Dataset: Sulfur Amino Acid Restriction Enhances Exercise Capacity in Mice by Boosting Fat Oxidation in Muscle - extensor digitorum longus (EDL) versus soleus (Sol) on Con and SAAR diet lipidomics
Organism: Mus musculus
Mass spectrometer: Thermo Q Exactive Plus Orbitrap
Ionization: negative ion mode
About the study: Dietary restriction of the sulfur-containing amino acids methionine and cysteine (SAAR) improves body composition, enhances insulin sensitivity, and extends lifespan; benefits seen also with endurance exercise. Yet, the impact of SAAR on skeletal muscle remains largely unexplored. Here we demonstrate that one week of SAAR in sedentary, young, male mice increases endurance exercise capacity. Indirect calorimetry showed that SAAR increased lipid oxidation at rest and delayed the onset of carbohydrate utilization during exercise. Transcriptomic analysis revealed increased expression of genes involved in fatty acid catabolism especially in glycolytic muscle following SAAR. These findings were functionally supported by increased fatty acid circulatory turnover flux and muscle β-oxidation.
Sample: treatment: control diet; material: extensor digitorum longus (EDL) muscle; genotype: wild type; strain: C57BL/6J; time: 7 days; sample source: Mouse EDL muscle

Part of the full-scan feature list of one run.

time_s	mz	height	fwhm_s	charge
387	461.204	1.9e6	11	1
387	493.267	1.6e6	14	1
387	461.240	1.6e6	19	1
387	563.272	1.5e6	28	-
387	749.337	1.5e6	11	1
389	567.267	1.2e7	11	1
389	639.324	9.3e6	15	1
389	543.222	7.6e6	11	1
389	675.301	2.9e6	12	1
389	570.241	2.6e6	11	1
389	271.192	1.8e6	19	-
389	511.276	1.4e6	10	1
389	473.240	1.4e6	21	1
389	637.308	1.4e6	22	1
390	507.245	1.7e7	11	1
390	565.287	1.0e7	17	1
390	449.204	6.0e6	10	1
390	771.402	1.5e6	18	1
391	437.240	1.4e6	11	-
393	209.155	8.9e6	10	1
393	253.145	4.6e6	11	1
394	623.329	3.7e6	28	1
394	373.187	3.4e6	12	1
394	601.264	3.0e6	17	1
394	697.365	2.6e6	19	1
394	659.308	1.3e6	15	1
396	493.229	4.8e7	8	1
396	491.250	6.4e6	11	1
396	551.272	3.7e6	11	1
396	527.227	3.2e6	10	1
396	843.424	2.3e6	14	1
397	227.165	8.4e6	12	1
397	469.185	6.0e6	8	1
397	549.292	3.8e6	29	1
397	549.257	1.9e6	14	1
397	547.276	1.8e6	31	1
397	605.318	1.6e6	36	1
397	585.270	1.4e6	28	1
397	583.253	1.4e6	15	1
397	531.281	1.3e6	31	1
398	769.387	3.0e6	15	1
398	281.176	2.4e6	14	1
398	535.277	2.1e6	12	1
398	533.261	1.8e6	33	1
398	827.429	1.5e6	17	1
400	753.392	1.7e6	26	1
400	731.327	1.6e6	15	1
400	673.285	1.4e6	12	1
403	695.351	3.1e6	17	1
403	307.156	3.1e6	12	1
403	269.176	2.1e6	29	-
403	591.303	1.7e6	38	1
404	243.160	5.8e6	17	1
404	349.202	1.8e6	54	1
405	369.193	2.3e6	11	1
405	681.335	2.3e6	15	1
405	623.292	1.8e6	29	1
405	327.218	1.8e6	42	1
405	679.356	1.7e6	32	1
405	657.290	1.5e6	28	1
407	283.192	8.7e6	13	1
407	599.248	1.5e6	13	1
407	345.148	1.4e6	11	-
407	477.250	1.4e6	15	1
408	621.313	1.9e6	38	1
410	309.171	1.7e7	15	1
410	225.150	2.2e6	13	1
410	277.181	1.4e6	10	1
410	315.218	1.4e6	17	1
411	321.208	3.2e6	10	1
412	271.134	4.1e6	10	1
412	241.145	1.3e6	36	-
414	339.182	4.0e6	11	1
414	267.197	3.6e6	11	1
414	359.187	3.1e6	10	1
414	351.218	2.1e6	20	1
414	353.234	1.4e6	20	1
415	223.134	3.8e6	13	1
415	297.207	2.0e6	14	1
416	211.134	3.3e6	13	1
416	607.298	3.0e6	18	1
418	251.166	1.7e6	10	1
419	207.139	7.0e6	11	1
419	241.181	3.8e6	28	1
419	257.176	2.5e6	15	1
419	209.155	2.3e6	11	1
421	219.103	7.6e6	10	1
421	341.234	4.5e6	11	1
421	353.197	2.3e6	11	1
421	416.022	2.1e6	24	1
421	525.250	1.7e6	19	1
422	239.129	2.4e7	11	1
426	401.302	1.6e6	13	1
428	293.176	1.7e7	19	1
428	263.166	4.6e6	10	1
428	299.166	3.2e6	8	1
428	253.181	3.0e6	11	1
429	335.223	3.2e7	10	1
429	311.223	3.8e6	40	-
429	315.197	3.5e6	10	1
429	236.106	3.5e6	18	1
429	225.186	3.0e6	10	1
429	371.199	2.8e6	10	1
429	395.244	2.4e6	10	1
429	221.155	2.4e6	19	1
429	496.065	1.8e6	12	1
429	295.155	1.7e6	10	1
429	355.249	1.5e6	12	1
430	265.148	8.8e7	11	1
432	255.197	3.5e7	10	1
432	297.153	3.0e7	11	1
432	313.239	3.2e6	24	1
433	341.176	2.3e6	8	1
433	257.212	1.7e6	17	1
435	285.150	2.7e6	8	1
435	271.192	2.1e6	14	1
435	327.254	1.9e6	11	1
435	327.197	1.7e6	10	1
435	323.223	1.6e6	19	1
436	313.181	2.3e6	10	1
437	333.208	4.7e6	49	1
437	329.213	2.4e6	11	1
439	309.174	8.3e6	13	1
439	387.158	4.0e6	10	1
439	255.080	3.7e6	10	1
440	338.242	1.8e6	18	1
440	251.202	1.5e6	10	1
440	369.265	1.5e6	21	1
440	343.249	1.3e6	19	1
442	285.207	5.0e6	15	1
442	279.164	2.8e6	19	1
442	273.090	1.7e6	10	1
443	325.239	5.7e6	11	1
443	353.201	3.6e6	13	1
444	249.150	1.0e7	10	1
444	337.239	7.9e6	18	-
444	357.265	1.3e6	13	1
446	311.169	1.9e7	21	1
446	421.227	1.6e7	17	1
446	227.202	4.2e6	10	1
446	331.192	3.4e6	22	-
446	397.227	1.8e6	11	1
447	319.228	4.6e6	10	1
450	401.187	4.0e6	10	1
450	299.223	2.2e6	13	1
451	339.254	1.4e6	15	1
454	275.166	4.2e6	10	1
454	383.281	4.1e6	13	1
454	267.197	2.0e6	11	1
455	283.228	3.4e6	13	1
455	355.286	2.5e6	19	1
457	253.218	6.9e6	10	1
457	293.179	6.4e6	10	-
457	371.200	2.0e6	10	1
457	456.333	1.5e6	10	1
458	325.185	3.2e7	13	1
458	271.228	6.1e6	32	1
460	353.270	1.5e6	24	1
461	315.197	6.4e6	19	1
464	388.156	3.8e6	11	1
464	295.228	2.4e6	15	1
464	301.181	2.4e6	10	1
467	233.155	1.2e8	8	1
468	313.181	9.3e7	10	1
468	247.170	1.3e7	8	1
468	277.181	1.1e7	10	1
468	395.184	2.8e6	10	1
468	474.023	2.0e6	8	1
468	369.301	1.6e6	11	1
469	297.244	3.2e7	10	1
469	275.166	9.4e6	15	1
469	299.259	1.7e6	13	1
471	345.207	1.4e7	10	1
471	279.233	7.5e6	10	1
471	482.349	2.6e6	10	1
474	339.200	1.1e7	15	1
474	327.197	3.3e6	11	1
474	249.150	2.2e6	10	1
476	327.254	6.5e6	10	1
478	269.212	1.4e7	46	1
478	367.286	4.8e6	11	1
478	273.135	2.4e6	10	1
479	311.260	6.8e6	10	1
480	602.347	1.4e6	15	1
480	455.338	1.3e6	13	1
482	255.233	1.9e7	10	1
482	458.349	5.0e6	10	1
482	626.347	3.1e6	11	1
485	317.212	1.0e7	11	1
485	341.270	3.2e6	10	1
486	425.328	2.6e6	11	1
487	521.363	3.3e7	8	1
487	578.347	5.9e6	17	1
489	524.278	6.0e6	10	1
489	305.212	1.5e6	40	1
490	397.333	1.7e6	11	1
492	327.197	2.8e6	10	1
493	281.249	1.6e7	11	1
493	484.365	6.1e6	8	1
494	685.396	2.4e6	10	1
496	221.155	4.6e6	10	1
496	325.275	2.4e6	14	1
496	309.244	1.3e6	11	1
497	257.155	2.2e7	8	1
497	299.259	9.3e6	32	1
497	331.192	6.6e6	10	1
497	315.254	3.3e6	19	1
499	250.145	1.6e7	10	1
501	554.347	7.4e7	10	1
501	480.310	4.0e6	8	1
501	530.302	1.6e6	11	1
503	636.350	2.7e6	11	1
503	307.228	1.8e6	11	1
504	473.283	7.6e6	13	1
504	277.166	1.3e6	8	-
506	337.275	1.9e6	13	1
507	329.176	5.6e6	10	1
508	249.150	4.0e6	11	1
510	452.279	3.8e6	10	1
511	339.291	2.3e7	10	1
511	345.207	1.6e6	10	1
513	297.244	2.3e7	48	1
514	580.363	9.0e6	11	1
515	369.301	5.2e6	10	1
517	321.244	2.5e6	11	1
518	409.333	2.4e6	13	1
524	353.306	3.6e6	10	1
525	271.171	1.0e7	10	1
525	213.186	4.3e6	11	1
527	319.228	1.3e7	10	1
527	383.317	1.6e6	10	1
528	269.213	9.6e6	10	1
528	283.265	4.8e6	11	1
528	377.234	2.3e6	10	1
528	486.380	1.8e6	10	1
532	436.284	2.4e6	8	1
535	504.266	1.8e6	10	1
542	685.397	1.9e6	9	1
544	271.228	3.3e6	10	1
544	315.197	1.6e6	10	1
545	462.300	2.0e6	8	1
549	317.212	1.5e6	10	1
552	582.378	4.0e7	10	1
552	664.381	1.8e6	10	1
552	508.341	1.7e6	10	1
556	213.186	3.3e6	11	1
558	461.291	1.5e6	10	-
559	297.186	1.6e7	8	1
562	381.338	1.4e7	10	1
562	480.310	5.0e6	8	1
562	751.577	1.3e6	15	1
563	411.348	3.2e6	13	1
565	297.244	9.2e6	10	-
568	317.212	1.5e6	20	1
569	285.186	5.4e6	10	1
569	255.176	2.7e6	10	1
569	451.379	2.1e6	14	1
569	367.189	1.5e6	8	1
570	655.422	7.7e6	10	1
572	241.217	6.3e6	11	1
572	691.399	4.3e6	8	1
572	718.417	2.7e6	8	1
572	955.630	2.1e6	8	1
572	607.377	1.5e6	7	1
573	299.202	5.5e8	10	1
573	311.202	3.1e7	10	1
573	621.393	2.3e7	8	1
573	381.205	1.6e7	10	1
573	599.411	6.6e6	8	1
573	633.393	3.2e6	7	1
573	357.160	2.8e6	8	1
573	384.179	2.1e6	8	1
573	943.583	2.0e6	8	1
573	395.189	2.0e6	10	1
576	299.366	4.8e6	13	-
576	395.353	3.3e6	10	1
576	299.033	3.3e6	10	1
576	425.364	1.8e6	11	1
576	629.479	1.4e6	7	1
580	635.408	6.9e6	8	1
580	613.427	2.4e6	8	1
581	627.442	8.3e6	7	1
581	371.176	2.0e6	10	1
581	398.195	1.5e6	8	1
583	313.217	3.8e8	20	1
583	649.424	1.7e7	7	1
583	395.220	1.2e7	21	1
583	409.205	1.8e6	20	1
584	643.494	1.7e6	8	1
586	297.244	1.7e7	10	1
586	541.426	1.4e6	8	1
587	227.202	6.7e7	10	1
587	309.205	1.7e6	8	1
590	464.314	2.3e6	10	1
591	255.233	6.3e6	14	1
593	637.424	4.7e6	11	1
594	325.217	3.0e6	22	1
594	277.217	2.3e6	11	1
594	615.443	1.6e6	13	1
600	742.632	2.0e7	8	1
600	739.657	1.8e7	8	1
600	715.613	1.7e7	10	1
600	625.424	3.1e6	14	1
600	603.442	1.9e6	11	1
601	981.860	2.3e6	10	1
601	839.619	2.2e6	15	1
602	299.259	5.1e6	10	1
604	301.217	1.6e8	22	1
605	759.626	6.7e7	13	1
605	762.601	4.9e7	13	1
605	735.582	4.3e7	13	1
605	253.217	1.2e7	14	1
605	383.220	6.1e6	24	1
605	859.588	5.9e6	14	1
607	745.610	1.5e6	14	1
612	372.291	1.3e6	10	1
619	423.385	9.9e6	10	1
619	453.395	2.0e6	10	1
620	241.218	2.6e7	10	1
620	386.328	1.5e6	10	1
626	327.233	1.9e7	10	1
629	279.233	3.1e7	8	1
635	381.229	1.9e7	8	1
635	441.250	1.4e7	8	1
635	437.400	1.5e6	11	1
636	417.206	4.8e6	8	1
636	763.466	1.4e6	8	1
637	395.244	1.9e6	17	1
637	449.255	1.9e6	10	1
639	685.470	5.2e6	11	1
644	283.264	7.6e6	14	1
644	267.233	1.5e6	18	1
646	303.233	1.3e8	14	1
646	385.236	6.7e6	14	1
646	329.249	4.0e6	8	1
646	629.456	2.1e6	10	1
649	848.566	2.8e6	19	1
649	417.323	1.5e6	8	1
651	559.473	4.3e6	8	1
651	581.455	2.1e6	8	1
653	955.845	7.5e6	12	1
654	255.233	1.2e9	10	1
654	337.236	2.0e7	12	1
654	511.473	2.0e7	10	1
654	311.169	3.9e6	8	1
654	416.074	3.8e6	12	1
654	325.184	3.3e6	8	1
654	265.148	3.2e6	8	1
654	421.226	3.1e6	10	1
654	305.248	2.4e6	10	1
654	297.153	2.2e6	10	1
654	339.200	2.2e6	10	-
654	419.239	1.8e6	14	1
654	256.364	1.3e6	8	-
655	533.455	5.7e6	11	1
655	615.458	1.7e6	11	1
658	945.573	2.7e6	8	1
661	896.566	3.4e6	15	1
662	297.280	5.9e6	15	1
664	267.233	2.4e6	10	1
667	341.270	1.7e6	10	1
668	872.566	1.4e6	10	1
671	281.249	7.1e7	10	1
671	363.252	1.9e6	11	1
672	317.249	4.2e6	27	1
672	794.499	1.3e6	17	1
675	400.322	2.3e6	10	1
678	495.442	1.5e6	11	1
681	465.432	6.9e6	10	1
681	358.312	1.9e6	10	1
682	331.265	1.9e6	11	1
689	269.249	8.0e7	10	1
689	351.252	2.4e6	8	1
692	307.265	1.4e6	11	1
703	345.280	1.3e6	16	1
710	295.265	1.6e6	11	1
713	455.248	2.6e7	11	1
713	491.225	3.3e6	10	1
713	819.519	1.4e6	10	1
713	771.519	1.3e6	10	1
717	325.311	6.0e6	15	1
720	565.243	1.7e6	6	1
722	283.414	1.5e7	10	1
722	529.266	1.2e7	11	1
722	881.517	1.4e6	12	1
723	983.876	1.1e7	11	1
723	297.153	9.3e6	8	1
723	671.521	3.5e6	12	1
723	945.574	2.7e6	8	1
723	389.269	2.6e6	8	-
723	447.271	2.5e6	14	-
723	895.770	2.1e6	11	1
723	383.190	1.9e6	10	1
723	293.177	1.8e6	12	-
723	963.907	1.6e6	12	1
723	353.200	1.3e6	10	-
723	828.519	1.3e6	8	1
724	283.264	2.0e9	11	1
724	567.536	1.3e8	8	1
724	365.267	2.3e7	15	1
